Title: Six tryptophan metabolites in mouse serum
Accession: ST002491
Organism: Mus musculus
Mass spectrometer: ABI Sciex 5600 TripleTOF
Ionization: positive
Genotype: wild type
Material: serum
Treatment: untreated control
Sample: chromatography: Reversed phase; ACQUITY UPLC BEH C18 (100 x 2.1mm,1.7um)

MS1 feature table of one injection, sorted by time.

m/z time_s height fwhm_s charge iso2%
496.3411 848 2.6e6 10 1 4
518.3234 848 1.6e5 12 1 -
524.3031 848 2.0e4 17 - -
494.7710 848 1.3e4 12 - -
267.6479 848 9.7e3 24 - -
478.3312 848 6.0e3 10 - -
297.1481 848 4.0e3 24 - -
847.5552 848 2.4e3 17 - -
480.3441 851 7.1e3 12 - -
822.5526 851 4.1e3 17 - -
718.4411 851 4.0e3 17 - -
916.5241 851 3.5e3 17 - -
581.3626 851 3.3e3 24 - -
586.3086 851 3.1e3 12 - -
622.4087 851 2.4e3 14 - -
701.5593 853 7.3e3 14 1 -
676.4212 853 7.1e3 26 1 -
870.5471 853 6.1e3 10 - -
366.3727 853 4.7e3 21 - -
620.3951 853 3.7e3 7 - -
848.5709 853 3.4e3 21 - -
606.3761 853 3.1e3 43 - -
808.5786 853 2.9e3 14 - -
900.5173 853 2.7e3 36 - -
546.3564 855 1.3e6 7 1 5
568.3392 855 1.2e5 7 - -
504.3097 855 4.8e4 10 1 -
780.5547 855 1.3e4 21 - -
790.5612 855 1.1e4 10 - -
730.5400 855 8.0e3 14 - -
594.3758 855 4.4e3 29 - -
782.5601 855 2.8e3 19 - -
878.5448 858 2.3e3 14 - -
454.2943 860 7.3e4 12 1 5
507.3248 860 7.4e3 24 - -
496.3399 863 5.0e6 10 1 6
991.6753 863 2.7e6 10 1 15
494.7676 863 3.5e4 12 - -
478.3299 863 1.8e4 10 1 -
772.4698 863 1.7e4 10 1 -
527.3210 863 7.6e3 17 - -
518.3228 865 1.8e5 14 1 -
515.3140 865 1.4e4 10 - -
599.4422 865 9.3e3 12 - -
276.6344 865 6.1e3 17 - -
523.3016 865 5.6e3 12 - -
534.2982 865 4.3e3 24 - -
399.2517 867 7.1e3 10 - -
650.4031 867 4.5e3 36 - -
636.3851 867 3.7e3 10 - -
369.3520 870 6.6e4 12 1 -
756.5548 870 5.9e4 12 1 -
780.5547 870 3.0e4 12 1 -
395.2214 870 1.6e4 12 1 49
790.5613 870 1.2e4 12 1 35
701.5614 870 9.1e3 10 1 -
366.3741 870 6.3e3 12 1 -
624.3901 870 5.0e3 21 - -
846.5488 870 4.7e3 10 - -
823.5512 870 4.5e3 7 - -
856.5793 870 3.7e3 7 - -
813.5518 870 3.1e3 17 - -
421.2332 870 2.9e3 10 - -
752.5224 870 2.7e3 14 - -
546.3548 872 4.8e4 12 1 -
730.5398 872 1.7e4 12 1 17
804.5577 872 1.5e4 12 1 -
729.5923 872 1.3e4 10 1 -
568.3388 872 1.3e4 10 - -
802.5346 872 7.8e3 10 1 -
504.3085 872 5.3e3 7 - -
580.3618 872 5.1e3 12 - -
934.5185 872 4.4e3 26 - -
606.3763 872 4.3e3 14 1 -
830.5682 872 4.2e3 12 - -
257.2467 872 4.0e3 17 - -
828.5502 872 3.3e3 14 - -
935.5354 872 2.4e3 21 - -
612.3201 874 2.8e3 21 - -
544.3388 877 2.0e5 12 1 -
480.3091 877 6.5e4 10 1 8
540.3658 877 1.4e4 10 - -
502.2908 877 5.1e3 17 - -
288.6415 877 3.4e3 10 - -
650.4393 877 2.3e3 14 - -
522.3560 879 3.7e6 10 1 5
550.3166 879 2.7e4 12 2 -
625.4567 879 2.4e4 10 1 -
520.7032 879 1.9e4 21 1 -
541.3307 879 1.7e4 12 1 -
289.6414 879 1.3e4 10 2 -
280.6548 879 1.3e4 10 2 -
812.4926 879 1.0e4 14 - -
533.3430 879 8.9e3 19 1 -
794.5198 879 6.5e3 12 - -
549.3162 879 5.3e3 14 - -
290.6397 879 5.0e3 10 - -
272.6662 879 4.2e3 10 2 -
572.3720 882 1.9e4 14 - -
548.3729 882 1.8e4 7 - -
480.3454 882 1.6e4 7 1 -
482.3608 884 1.3e5 7 1 -
504.3433 884 3.5e4 10 1 -
570.3545 884 3.8e3 12 - -
868.5285 884 3.4e3 14 1 -
924.5289 886 2.5e3 17 - -
566.4196 886 2.3e3 10 - -
590.3826 889 6.7e3 7 - -
782.5622 889 2.7e3 21 1 -
510.3568 891 8.5e4 14 1 -
532.3385 891 1.8e4 14 - -
580.3613 891 2.4e3 12 - -
716.4512 893 2.3e3 29 1 -
731.5429 896 5.7e3 48 - -
548.3717 898 2.2e5 10 1 5
570.3541 898 4.1e4 10 1 6
506.3252 898 5.0e3 12 - -
333.2799 898 3.2e3 14 1 -
302.6509 898 2.8e3 7 - -
468.3097 901 6.7e3 10 - -
510.3566 903 3.4e5 10 1 5
532.3383 903 6.4e4 10 1 7
508.3773 903 5.6e4 10 1 -
530.3595 903 9.4e3 10 1 -
284.2956 903 8.8e3 12 1 -
274.6560 903 3.6e3 7 - -
283.6424 903 3.2e3 12 - -
590.3834 905 5.4e4 10 1 -
556.4429 905 3.1e3 10 - -
806.5617 905 2.4e3 33 - -
570.2839 912 2.7e3 17 - -
445.3684 917 3.2e3 50 - -
536.3724 920 2.0e4 12 1 -
558.3544 922 6.3e3 14 1 -
752.5227 922 6.1e3 26 - -
429.3741 922 2.7e3 67 - -
608.4665 924 1.2e4 24 1 10
353.2686 924 1.1e4 10 - -
277.2169 924 1.0e4 10 - -
375.2510 924 4.9e3 7 - -
254.2482 924 4.1e3 10 - -
814.5403 924 3.6e3 43 1 -
844.5369 924 3.5e3 10 1 -
879.5608 924 3.3e3 14 - -
339.1841 924 3.2e3 24 - -
630.4478 924 3.1e3 24 1 -
826.5358 924 2.3e3 29 1 -
283.2639 927 8.1e4 14 1 -
380.2104 927 1.1e4 17 1 45
675.5443 927 9.2e3 21 1 -
792.5559 927 6.1e3 52 - -
697.5266 927 4.1e3 12 1 -
247.2424 927 3.8e3 17 1 -
900.5332 927 2.7e3 40 - -
383.2090 927 2.3e3 12 - -
618.4308 927 2.3e3 17 - -
265.2534 929 4.2e4 14 1 -
864.5654 929 2.8e3 17 - -
524.3718 931 1.2e6 10 1 5
546.3536 931 1.9e5 10 1 6
482.3246 931 2.1e4 10 1 -
281.6637 931 8.1e3 7 - -
496.3744 931 3.8e3 14 - -
902.5426 931 3.5e3 57 1 -
506.3587 931 2.9e3 21 - -
866.5764 931 2.5e3 40 - -
822.5556 934 4.6e3 38 - -
788.5391 934 3.3e3 24 - -
678.4400 934 3.0e3 19 - -
962.5624 934 2.9e3 17 - -
758.5605 934 2.9e3 29 - -
894.6036 934 2.8e3 26 1 -
425.2478 934 2.3e3 24 - -
640.4235 934 2.3e3 14 - -
430.3751 934 2.3e3 24 - -
878.5511 936 4.8e3 50 - -
812.5424 936 4.5e3 64 - -
664.4195 936 2.8e3 40 1 -
870.5497 936 2.3e3 36 - -
778.5364 939 4.8e3 38 1 -
502.4975 939 2.5e3 24 - -
423.2526 941 3.9e3 24 1 -
793.5567 941 3.8e3 52 - -
725.5579 943 3.6e4 21 1 -
329.2698 946 3.0e3 17 - -
429.3190 946 2.8e3 14 1 -
424.3630 946 2.3e3 12 1 -
343.2864 948 4.2e4 24 2 -
400.7652 948 3.7e3 21 2 -
352.2910 948 3.5e3 21 2 -
594.4494 948 2.6e3 21 1 -
550.3878 950 1.2e4 10 1 -
310.3113 953 5.5e3 21 - -
504.3056 953 4.7e3 12 - -
524.3707 955 4.2e6 10 1 6
546.3536 955 1.9e5 12 1 6
482.3248 955 7.8e4 10 1 -
522.7085 955 2.5e4 10 - -
543.3450 955 1.7e4 12 2 -
814.5158 955 1.7e4 12 1 -
555.3538 955 1.1e4 10 1 -
290.6494 955 8.9e3 12 2 -
798.0408 955 5.1e3 7 - -
562.3278 955 4.0e3 10 - -
552.3327 958 3.0e4 10 2 -
627.4722 958 2.9e4 10 1 -
506.3609 958 1.5e4 10 1 -
281.6624 958 1.2e4 14 2 -
535.3555 958 8.6e3 10 2 -
311.1635 958 5.2e3 14 - -
806.0337 958 4.8e3 10 - -
291.6481 958 4.0e3 12 - -
312.1611 958 3.8e3 14 - -
294.1885 958 3.7e3 12 2 -
641.9344 960 4.3e3 14 - -
531.3920 960 3.2e3 17 - -
903.6204 960 2.9e3 10 - -
619.2938 960 2.7e3 19 - -
570.4568 960 2.7e3 26 - -
614.4850 960 2.5e3 29 - -
894.6298 960 2.4e3 12 - -
703.5754 962 1.3e5 59 1 10
438.3787 962 3.3e3 24 1 -
487.3607 962 3.1e3 24 - -
401.7638 962 2.9e3 55 2 -
383.7892 962 2.8e3 29 2 -
633.4526 962 2.7e3 17 - -
377.3269 962 2.6e3 24 - -
329.2692 965 1.5e4 10 - -
403.2844 965 6.4e3 10 - -
311.2590 965 4.8e3 7 - -
502.4987 965 4.3e3 19 - -
526.4322 965 3.4e3 14 1 -
380.2521 965 2.8e3 31 2 -
585.2708 965 2.8e3 12 1 -
482.4061 965 2.2e3 36 1 -
425.2669 967 5.4e3 10 - -
371.2648 967 4.2e3 29 - -
443.3354 967 2.9e3 19 1 -
399.3083 967 2.5e3 24 1 -
823.5559 967 2.4e3 48 1 -
343.2863 969 4.6e4 29 2 -
725.5577 969 4.2e4 29 1 12
400.7648 969 4.2e3 31 - -
303.2324 972 1.0e5 10 1 3
285.2217 972 5.7e3 7 - -
359.1520 972 5.4e3 7 - -
361.1480 972 2.3e3 14 - -
550.3873 974 1.3e5 12 1 6
572.3691 974 3.0e4 12 1 8
756.5548 974 1.5e4 50 1 15
508.3402 974 8.3e3 10 1 -
719.5704 977 4.2e3 38 1 -
355.2844 981 1.5e4 10 1 -
337.2736 981 5.5e3 7 - -
263.2367 981 3.3e3 7 - -
279.2321 986 1.0e5 10 - -
280.2351 986 3.8e4 10 1 -
335.1512 986 7.5e3 10 1 45
778.5367 986 6.1e3 43 1 -
261.2215 986 3.9e3 10 - -
792.5624 986 2.7e3 52 - -
790.5607 988 1.3e4 43 - -
812.5418 988 7.7e3 24 1 23
508.3770 988 2.9e3 10 - -
379.2843 988 2.9e3 10 - -
854.5504 988 2.8e3 14 - -
401.2666 988 2.7e3 29 - -
846.5488 988 2.5e3 21 1 -
466.3301 991 8.5e3 10 1 -
552.4009 991 4.4e3 10 - -
772.5493 991 3.7e3 57 1 -
510.3925 998 2.2e4 10 1 6
468.3459 998 8.4e3 10 1 -
532.3738 998 4.0e3 10 - -
538.3877 1003 1.9e4 21 1 9
650.4399 1003 9.5e3 12 1 -
672.4214 1003 3.3e3 12 - -
355.2850 1005 8.3e4 10 1 3
377.2668 1005 3.7e4 10 1 4
337.2744 1005 2.3e4 10 1 -
263.2374 1005 2.3e4 10 1 -
372.3115 1005 8.2e3 10 1 -
245.2263 1005 5.3e3 10 - -
560.3702 1005 5.2e3 26 1 -
411.2048 1005 2.4e3 10 - -
576.4039 1007 3.4e3 10 1 -
229.2166 1012 4.7e3 10 - -
405.3004 1012 3.9e3 10 - -
427.2823 1012 3.3e3 12 - -
367.1899 1015 1.2e4 10 1 44
852.5508 1015 5.1e3 24 - -
870.5394 1015 4.9e3 17 - -
326.1629 1015 2.5e3 14 - -
443.3353 1017 5.4e3 19 1 -
438.3797 1017 4.5e3 21 1 -
482.4051 1017 3.3e3 21 - -
399.3085 1017 3.2e3 24 - -
487.3617 1017 2.4e3 21 1 -
351.2899 1019 3.3e3 17 - -
394.3537 1026 2.6e3 21 1 -
538.3871 1029 1.3e5 10 1 6
560.3688 1029 2.5e4 10 1 8
317.2479 1029 6.4e3 10 1 -
256.2638 1031 1.4e4 12 1 -
583.3873 1031 2.9e3 10 - -
336.2788 1034 5.9e3 40 2 -
336.3261 1036 3.3e3 17 1 -
329.2481 1038 3.7e5 10 1 4
311.2378 1038 2.0e4 12 1 -
385.1682 1038 1.5e4 12 1 47
373.2126 1038 8.0e3 14 - -
711.5418 1038 7.8e3 26 1 31
305.2478 1038 6.8e3 12 1 -
367.1947 1038 4.9e3 17 - -
383.1679 1038 3.7e3 10 - -
293.2264 1038 3.5e3 10 - -
689.5597 1041 1.5e4 33 1 14
351.2220 1041 5.2e3 10 - -
828.5507 1041 4.6e3 26 - -
829.5567 1041 4.3e3 17 - -
853.5581 1041 3.5e3 14 - -
382.1616 1041 3.1e3 10 - -
346.2741 1041 3.1e3 10 - -
542.3280 1041 2.4e3 17 - -
876.5343 1041 2.4e3 19 - -
431.2617 1041 2.3e3 14 - -
783.5646 1043 8.6e3 55 - -
727.5744 1043 3.4e3 17 1 -
854.5593 1043 3.1e3 12 1 -
803.0386 1043 2.8e3 17 - -
809.0162 1043 2.8e3 14 - -
802.5370 1045 1.0e5 26 1 -
796.5474 1045 2.3e3 29 1 -
255.2320 1048 5.8e4 10 1 3
237.2215 1048 3.3e4 10 - -
352.1788 1048 1.2e4 10 1 40
870.5307 1048 8.3e3 7 - -
219.2106 1048 6.4e3 10 1 -
311.1514 1048 3.9e3 10 1 -
445.3685 1048 2.8e3 64 1 -
621.3039 1050 5.9e3 38 1 -
780.5548 1053 2.1e5 78 - -
603.2938 1053 9.0e3 36 1 -
781.5583 1055 2.1e5 45 - -
410.2562 1055 2.8e3 81 - -
643.2852 1057 5.0e3 38 - -
478.3295 1060 4.4e3 48 - -
409.7551 1062 4.6e3 57 1 -
531.2791 1062 3.0e3 10 1 -
401.7666 1062 2.7e3 55 2 -
675.6766 1064 9.0e3 19 1 14
269.2267 1064 8.4e3 12 1 -
706.5937 1064 2.7e3 50 1 -
418.7412 1067 3.4e3 26 2 -
338.3423 1069 2.3e5 26 1 3
360.3242 1069 4.7e3 33 1 -
321.3159 1069 4.0e3 26 - -
772.5490 1069 3.9e3 50 - -
721.5885 1069 2.8e3 21 - -
849.5709 1069 2.7e3 19 - -
282.2795 1072 6.7e4 10 1 3
580.4346 1072 1.5e4 14 1 8
791.5617 1072 7.4e3 52 - -
287.2381 1072 6.3e3 19 - -
705.5903 1072 5.0e3 71 - -
619.6166 1072 3.4e3 17 - -
337.2749 1072 3.2e3 29 - -
848.5646 1072 2.4e3 14 - -
305.2480 1074 8.5e4 10 1 -
782.5610 1074 3.0e4 78 - -
805.5559 1074 1.1e4 71 - -
287.2361 1074 7.4e3 12 1 -
361.1675 1074 5.8e3 12 - -
579.2941 1074 4.0e3 19 - -
602.4168 1074 2.9e3 17 - -
363.1634 1074 2.8e3 10 - -
552.4032 1081 1.1e4 17 1 -
367.3362 1081 3.2e3 59 - -
790.5595 1083 1.3e4 50 - -
792.5641 1091 3.2e3 50 - -
637.3057 1095 7.2e3 14 1 -
659.2865 1098 6.1e3 12 1 -
614.3994 1098 5.7e3 12 1 -
738.5073 1098 3.7e3 62 1 -
281.2478 1100 1.2e5 12 - -
802.5364 1100 1.0e5 14 1 28
263.2371 1100 6.7e4 12 1 -
701.5593 1100 5.3e4 19 1 15
282.2790 1100 3.8e4 17 1 2
723.5413 1100 3.2e4 14 1 17
337.1678 1100 2.3e4 12 1 44
830.5691 1100 1.9e4 64 1 -
828.5496 1100 1.9e4 14 1 -
852.5513 1100 1.5e4 17 1 26
282.2556 1100 1.3e4 17 1 -
826.5354 1100 1.2e4 14 1 -
812.5420 1100 9.6e3 17 1 -
245.2263 1100 8.9e3 12 1 -
778.5348 1100 6.4e3 14 1 -
